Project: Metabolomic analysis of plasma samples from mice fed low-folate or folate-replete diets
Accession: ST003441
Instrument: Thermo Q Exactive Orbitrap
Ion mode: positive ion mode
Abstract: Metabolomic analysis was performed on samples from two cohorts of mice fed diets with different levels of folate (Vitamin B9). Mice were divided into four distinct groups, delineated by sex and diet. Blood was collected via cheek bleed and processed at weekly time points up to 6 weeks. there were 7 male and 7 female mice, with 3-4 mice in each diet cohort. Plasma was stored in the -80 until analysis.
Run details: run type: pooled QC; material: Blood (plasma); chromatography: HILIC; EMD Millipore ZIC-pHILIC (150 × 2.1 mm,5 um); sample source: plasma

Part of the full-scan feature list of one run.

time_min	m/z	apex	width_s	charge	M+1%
18.51	210.089	1.0e5	27	-	-
18.51	534.761	1.0e5	17	-	-
18.51	600.733	1.0e5	12	-	-
18.51	429.240	9.4e4	34	-	-
18.51	292.882	7.6e4	24	-	-
18.51	252.055	7.0e4	33	-	-
18.51	143.082	6.0e4	92	-	-
18.53	162.900	5.2e5	22	-	-
18.53	306.858	5.1e5	27	-	-
18.53	96.928	1.2e5	18	-	-
18.53	457.271	1.0e5	17	-	-
18.53	277.095	8.9e4	28	-	-
18.53	244.984	7.3e4	18	-	-
18.53	200.921	5.8e4	16	-	-
18.53	213.123	5.4e4	27	-	-
18.53	472.786	5.0e4	17	-	-
18.53	406.776	5.0e4	12	-	-
18.55	229.120	7.3e4	23	-	-
18.57	298.813	2.9e5	15	-	-
18.57	245.979	1.8e5	18	-	-
18.57	444.770	1.3e5	18	-	-
18.57	324.830	9.7e4	18	-	-
18.57	632.679	7.3e4	13	-	-
18.57	250.063	6.8e4	16	-	-
18.57	314.787	5.5e4	9	-	-
18.59	178.873	4.8e5	15	-	-
18.59	198.923	4.2e5	19	-	-
18.59	216.868	1.3e5	15	-	-
18.59	284.837	1.1e5	21	-	-
18.59	232.040	8.5e4	27	-	-
18.59	460.744	7.0e4	12	-	-
18.59	512.741	6.3e4	11	-	-
18.59	488.760	5.6e4	12	-	-
18.59	466.778	5.6e4	15	-	-
18.59	430.794	5.4e4	16	-	-
18.59	446.768	5.3e4	12	-	-
18.61	322.832	4.0e5	19	-	-
18.61	388.803	2.8e5	19	-	-
18.61	526.716	1.1e5	13	-	-
18.61	420.751	1.0e5	12	-	-
18.61	288.007	1.0e5	18	-	-
18.61	160.967	9.6e4	40	-	-
18.61	300.811	8.4e4	12	-	-
18.61	354.780	7.7e4	12	-	-
18.61	366.821	5.9e4	12	-	-
18.61	648.653	4.9e4	6	-	-
18.63	338.806	2.4e5	15	-	-
18.63	510.742	1.4e5	17	-	-
18.63	212.012	1.2e5	46	-	-
18.63	550.735	7.5e4	16	-	-
18.63	240.887	5.4e4	13	-	-
18.63	382.795	4.9e4	12	-	-
18.65	282.839	5.0e5	17	-	-
18.65	404.777	1.9e5	15	-	-
18.65	390.802	8.5e4	18	-	-
18.65	340.804	8.1e4	12	-	-
18.65	251.000	7.2e4	109	-	-
18.65	450.804	6.1e4	19	-	-
18.67	200.894	2.1e5	24	-	-
18.67	422.176	8.8e4	41	-	-
18.67	616.705	7.0e4	18	-	-
18.71	266.866	5.1e5	27	-	-
18.71	268.864	7.6e4	32	-	-
18.71	250.064	6.9e4	12	-	-
18.71	135.107	5.6e4	12	-	-
18.71	268.902	5.5e4	17	-	-
18.71	169.122	4.9e4	11	-	-
18.71	125.090	4.9e4	57	-	-
18.73	308.856	9.1e4	24	-	-
18.73	189.149	6.1e4	114	-	-
18.75	351.131	5.5e4	30	-	-
18.77	202.918	7.8e4	29	-	-
18.77	193.159	6.2e4	97	-	-
18.77	280.162	5.7e4	83	-	-
18.77	350.848	5.4e4	22	-	-
18.77	123.117	4.9e4	7	-	-
18.79	284.867	7.0e4	27	-	-
18.79	212.077	5.7e4	21	-	-
18.79	308.884	5.5e4	18	-	-
18.83	312.900	5.8e4	21	-	-
18.85	218.896	8.5e4	34	-	-
18.87	461.139	1.1e5	34	-	-
18.87	129.066	6.7e4	101	-	-
18.87	362.898	5.5e4	69	-	-
18.89	129.139	5.1e4	75	-	-
18.89	211.169	4.9e4	75	-	-
18.91	76.076	5.1e4	17	-	-
18.93	74.068	5.2e4	46	-	-
18.93	252.997	5.1e4	22	-	-
18.95	673.229	6.6e4	94	-	-
18.95	158.118	5.6e4	33	-	-
18.95	318.900	5.2e4	12	-	-
18.99	212.015	1.4e5	60	-	-
19.01	234.918	3.8e5	58	-	-
19.01	119.086	5.2e4	26	-	-
19.03	168.069	3.7e5	72	-	-
19.03	235.913	1.6e5	110	-	-
19.03	128.082	7.0e4	112	-	-
19.03	99.055	6.9e4	108	-	-
19.03	213.160	6.8e4	110	-	-
19.03	100.039	6.3e4	97	-	-
19.03	212.077	5.8e4	36	-	-
19.03	166.123	5.7e4	71	-	-
19.03	362.023	4.9e4	9	-	-
19.05	181.939	7.8e4	53	-	-
19.05	202.934	5.7e4	69	-	-
19.07	209.069	1.1e5	83	-	-
19.07	173.117	1.1e5	114	-	-
19.07	207.124	6.5e4	113	-	-
19.07	169.134	5.5e4	50	-	-
19.07	100.112	5.0e4	79	-	-
19.09	393.290	5.9e4	108	-	-
19.11	123.964	1.1e5	294	-	-
19.11	125.107	1.0e5	113	-	-
19.11	390.877	7.0e4	38	-	-
19.11	226.937	6.2e4	73	-	-
19.11	275.164	6.0e4	38	-	-
19.11	113.090	5.2e4	56	-	-
19.14	142.086	7.5e4	85	-	-
19.14	87.044	6.7e4	106	-	-
19.14	190.108	4.9e4	69	-	-
19.16	212.033	1.8e5	72	-	-
19.16	268.893	7.9e4	71	-	-
19.18	136.076	7.5e4	117	-	-
19.18	252.025	6.9e4	75	-	-
19.20	212.078	8.0e4	51	-	-
19.20	160.097	6.5e4	63	-	-
19.20	102.091	5.5e4	108	-	-
19.20	460.823	5.2e4	60	-	-
19.22	101.060	5.0e5	64	-	-
19.22	186.944	1.5e5	69	-	-
19.22	144.066	8.5e4	84	-	-
19.22	172.097	6.5e4	88	-	-
19.22	167.034	5.6e4	49	-	-
19.22	135.107	5.1e4	12	-	-
19.24	107.070	5.3e4	103	-	-
19.24	420.332	5.3e4	29	-	-
19.26	164.067	7.2e4	101	-	-
19.28	173.137	8.9e4	109	-	-
19.28	353.207	7.3e4	80	-	-
19.28	212.127	6.7e4	105	-	-
19.28	266.915	5.3e4	69	-	-
19.30	202.922	1.7e5	71	-	-
19.30	218.949	6.7e4	75	-	-
19.30	164.930	6.4e4	73	-	-
19.30	422.866	6.0e4	63	-	-
19.30	124.039	5.9e4	109	-	-
19.30	127.050	5.5e4	69	-	-
19.30	316.188	5.2e4	61	-	-
19.32	277.199	7.3e4	86	-	-
19.32	158.081	6.2e4	80	-	-
19.34	136.062	8.0e4	110	-	-
19.34	185.128	4.9e4	40	-	-
19.36	215.094	1.7e5	88	-	-
19.36	198.112	7.1e4	103	-	-
19.36	140.959	5.9e4	57	-	-
19.38	296.051	8.0e4	71	-	-
19.40	212.179	1.3e5	35	-	-
19.40	244.933	7.4e4	68	-	-
19.42	115.075	5.1e4	102	-	-
19.44	171.138	8.6e4	109	-	-
19.44	151.112	7.9e4	112	-	-
19.44	105.954	6.5e4	110	-	-
19.44	275.164	5.2e4	36	-	-
19.46	212.085	3.6e5	78	-	-
19.46	126.066	6.5e4	106	-	-
19.46	123.117	5.9e4	49	-	-
19.46	135.096	5.4e4	44	-	-
19.48	213.095	2.2e5	81	-	-
19.48	217.107	9.2e4	119	-	-
19.48	462.146	6.1e4	105	-	-
19.48	141.066	5.1e4	57	-	-
19.50	166.975	9.1e4	71	-	-
19.50	226.180	7.9e4	110	-	-
19.50	208.155	7.4e4	85	-	-
19.50	119.086	5.4e4	50	-	-
19.52	360.864	6.2e4	60	-	-
19.54	139.050	1.2e5	108	-	-
19.54	162.076	8.4e4	115	-	-
19.56	212.106	3.6e5	102	-	-
19.56	438.841	1.3e5	51	-	-
19.56	153.091	5.2e4	97	-	-
19.56	139.112	5.1e4	94	-	-
19.56	168.102	5.0e4	6	-	-
19.56	81.045	4.9e4	75	-	-
19.58	213.123	6.9e4	81	-	-
19.58	413.266	5.5e4	67	-	-
19.58	125.090	4.8e4	27	-	-
19.60	138.055	7.9e4	109	-	-
19.60	119.090	7.8e4	116	-	-
19.60	441.297	5.8e4	15	-	-
19.60	154.086	5.4e4	75	-	-
19.62	374.903	3.2e5	57	-	-
19.62	74.060	1.1e5	287	-	-
19.62	240.142	8.2e4	45	-	-
19.62	384.221	7.4e4	96	-	-
19.62	300.885	6.2e4	58	-	-
19.62	110.071	5.3e4	32	-	-
19.64	313.176	1.3e5	96	-	-
19.64	96.957	6.3e4	61	-	-
19.66	80.049	7.7e4	52	-	-
19.68	123.040	1.8e5	79	-	-
19.68	197.017	1.1e5	57	-	-
19.70	311.945	1.6e5	41	-	-
19.70	257.149	1.4e5	103	-	-
19.70	97.991	1.2e5	73	-	-
19.70	170.118	9.1e4	91	-	-
19.70	304.899	6.9e4	58	-	-
19.70	420.332	5.0e4	34	-	-
19.72	168.138	2.1e5	313	-	-
19.72	375.903	7.2e4	46	-	-
19.72	98.071	5.5e4	7	-	-
19.72	237.196	5.4e4	18	-	-
19.74	74.096	1.4e5	270	-	-
19.74	193.134	1.2e5	105	-	-
19.74	154.044	1.1e5	115	-	-
19.74	119.040	9.8e4	68	-	-
19.74	428.275	7.4e4	64	-	-
19.74	163.075	6.9e4	112	-	-
19.74	278.903	6.7e4	57	-	-
19.74	82.014	6.6e4	64	-	-
19.74	161.096	6.6e4	98	-	-
19.76	152.047	3.3e5	298	-	-
19.76	113.090	5.0e4	16	-	-
19.78	111.055	1.5e5	302	-	-
19.78	162.929	1.2e5	64	-	-
19.78	273.960	8.8e4	60	-	-
19.78	400.885	5.9e4	50	-	-
19.78	218.936	5.6e4	58	-	-
19.80	194.118	2.4e5	101	-	-
19.80	190.050	7.5e4	109	-	-
19.80	406.202	7.4e4	69	-	-
19.82	235.080	5.2e5	66	1	15
19.82	213.095	2.3e5	11	-	-
19.82	241.155	1.5e5	89	-	-
19.82	352.921	1.4e5	46	-	-
19.82	186.124	1.3e5	304	-	-
19.82	174.001	9.2e4	55	-	-
19.82	378.874	7.4e4	73	-	-
19.82	203.053	6.7e4	17	-	-
19.82	251.047	6.4e4	34	-	-
19.82	154.123	5.9e4	106	-	-
19.82	169.086	4.9e4	46	-	-
19.84	220.182	5.2e4	55	-	-
19.86	318.938	5.7e4	33	-	-
19.88	143.040	2.6e5	90	-	-
19.88	296.926	1.8e5	67	-	-
19.88	375.937	1.4e5	50	-	-
19.88	257.968	7.7e4	62	-	-
19.88	100.024	4.9e4	63	-	-
19.91	194.085	3.9e5	101	1	12
19.91	104.071	3.4e5	85	-	-
19.91	109.101	1.9e5	119	-	-
19.91	198.001	1.6e5	53	-	-
19.91	378.900	1.0e5	36	-	-
19.91	274.994	8.6e4	46	-	-
19.91	136.950	6.9e4	68	-	-
19.91	167.107	5.7e4	105	-	-
19.91	293.934	5.4e4	38	-	-
19.91	452.321	5.3e4	27	-	-
19.91	114.055	4.9e4	23	-	-
19.93	365.207	1.7e5	103	-	-
19.93	423.183	5.5e4	51	-	-
19.95	445.165	4.4e5	56	1	18
19.95	212.012	1.5e5	19	-	-
19.95	452.881	1.3e5	52	-	-
19.95	208.191	8.2e4	115	-	-
19.95	256.984	7.0e4	56	-	-
19.95	335.158	6.3e4	50	-	-
19.95	396.915	6.3e4	55	-	-
19.95	215.103	5.7e4	55	-	-
19.97	212.087	3.0e5	12	-	-
19.97	351.937	2.2e5	47	-	-
19.97	274.944	1.6e5	57	-	-
19.97	297.960	1.3e5	56	-	-
19.97	120.024	1.2e5	74	-	-
19.97	261.121	9.8e4	62	-	-
19.97	274.932	8.9e4	47	-	-
19.97	382.876	7.7e4	57	-	-
19.97	202.069	7.1e4	62	-	-
19.97	151.097	6.9e4	103	-	-
19.97	195.123	6.6e4	106	-	-
19.97	167.034	5.7e4	38	-	-
19.99	239.139	5.0e5	105	-	-
22.67	1079.799	5.1e4	2	-	-
26.98	1085.803	6.2e4	1	-	-
27.03	1080.600	6.8e4	2	-	-
27.07	1078.778	6.2e4	1	-	-
27.11	1084.992	7.3e4	2	-	-
27.11	1078.932	4.9e4	2	-	-
27.12	1095.935	5.3e4	2	-	-
27.14	1084.802	5.9e4	1	-	-
27.15	1071.866	7.2e4	2	-	-
27.15	1080.673	5.5e4	2	-	-
27.15	1081.220	4.8e4	1	-	-
27.16	1048.684	5.4e4	2	-	-
27.17	1052.998	6.1e4	2	-	-
27.18	1064.991	5.8e4	2	-	-
27.19	1061.687	5.1e4	2	-	-
27.20	1042.474	5.5e4	3	-	-
27.20	1084.527	5.5e4	2	-	-
27.22	1099.777	8.1e4	1	-	-
27.22	1064.771	5.2e4	3	-	-
27.23	1064.366	4.9e4	3	-	-
27.23	1079.901	5.1e4	1	-	-
27.24	1091.282	6.3e4	2	-	-
27.27	1085.658	4.8e4	2	-	-
27.28	1089.907	5.4e4	4	-	-
27.30	1059.513	5.1e4	3	-	-
27.30	1080.198	5.0e4	2	-	-
27.32	1091.538	7.0e4	2	-	-
27.32	1095.278	6.9e4	3	-	-
27.33	1077.435	4.9e4	2	-	-
27.33	1081.143	7.2e4	3	-	-
27.33	1055.751	5.6e4	2	-	-
27.33	1089.659	1.3e5	1	-	-
27.33	1091.288	6.5e4	2	-	-
27.33	1033.308	5.5e4	2	-	-
27.34	1091.206	4.9e4	2	-	-
27.34	1066.805	5.1e4	3	-	-
27.34	1074.888	5.0e4	2	-	-
27.35	1070.771	5.5e4	2	-	-
27.35	1049.199	5.3e4	2	-	-
27.36	1091.663	1.0e5	2	-	-
27.37	1067.033	5.8e4	2	-	-
27.38	1089.793	7.5e4	2	-	-
27.39	1028.237	6.2e4	2	-	-
27.39	1096.123	6.0e4	2	-	-
27.40	1078.113	6.4e4	2	-	-
27.40	1096.967	6.3e4	2	-	-
27.41	1090.039	6.0e4	2	-	-
27.41	1084.111	5.6e4	2	-	-
27.41	1074.717	5.1e4	1	-	-
27.41	1095.854	5.6e4	2	-	-
27.42	1098.318	8.8e4	2	-	-
27.42	1070.699	6.9e4	2	-	-
27.42	1075.654	6.4e4	2	-	-
27.42	1094.164	4.9e4	3	-	-
27.42	1045.850	5.5e4	2	-	-
27.43	1096.560	7.0e4	2	-	-
27.43	1085.146	5.8e4	2	-	-
27.44	1072.918	5.8e4	2	-	-
27.44	1033.071	6.2e4	3	-	-
27.44	1097.772	5.1e4	3	-	-
27.45	1089.282	1.1e5	10	-	-
27.45	1096.714	8.8e4	2	-	-
27.45	1079.898	6.5e4	2	-	-
27.45	1059.192	6.1e4	2	-	-
27.45	1066.086	5.3e4	2	-	-
27.46	1085.031	6.6e4	2	-	-
27.47	1092.159	5.7e4	1	-	-
27.47	1065.730	7.4e4	2	-	-
27.47	1079.006	6.9e4	3	-	-
27.47	1085.094	5.4e4	2	-	-
27.48	1098.012	6.3e4	2	-	-
27.48	1084.219	8.3e4	2	-	-
27.48	1033.606	5.7e4	2	-	-
27.49	1089.409	1.4e5	4	2	94
27.49	1043.027	9.4e4	2	-	-
27.49	1091.282	9.1e4	9	-	-
27.49	1061.468	5.1e4	2	-	-
27.49	1093.663	1.1e5	3	1	50
27.49	1078.815	8.0e4	2	-	-
27.49	1068.273	7.9e4	2	-	-
27.49	1098.400	6.3e4	2	-	-
27.50	1047.150	6.1e4	2	-	-
27.50	1069.924	5.7e4	2	-	-
27.50	1050.882	5.0e4	3	-	-
27.50	1089.532	1.4e5	5	-	-
27.50	1091.410	1.2e5	4	2	110
27.50	1061.654	6.5e4	2	-	-
27.51	1091.661	1.5e5	8	-	-
27.51	1090.764	6.0e4	1	-	-
27.51	1068.235	5.2e4	2	-	-
27.51	1094.804	5.0e4	2	-	-
27.51	1089.657	1.6e5	5	-	-
27.51	1091.785	1.1e5	9	-	-
27.51	1054.169	5.0e4	2	-	-
27.52	1091.535	1.6e5	5	-	-
27.52	1077.310	5.9e4	3	-	-
27.52	1094.291	5.8e4	3	-	-
27.52	1097.029	5.0e4	2	-	-
27.52	1087.292	5.0e4	3	-	-
27.53	1092.660	8.2e4	2	-	-
27.53	1094.407	8.2e4	3	-	-
27.53	1063.773	5.6e4	3	-	-
27.53	1089.783	1.1e5	9	-	-
27.53	1047.605	7.5e4	2	-	-
27.53	1094.532	6.8e4	2	-	-
27.54	1098.708	1.2e5	2	-	-
27.54	1092.284	8.8e4	6	-	-
27.54	1092.406	6.6e4	10	-	-
27.54	1077.255	5.6e4	3	-	-
27.54	1039.985	5.2e4	1	-	-
27.55	1087.858	7.9e4	3	-	-
27.55	1072.338	6.1e4	2	-	-
27.55	1043.014	5.3e4	2	-	-
27.55	1026.350	5.3e4	2	-	-
27.55	1092.038	1.2e5	3	-	-
27.55	1061.984	7.9e4	2	-	-
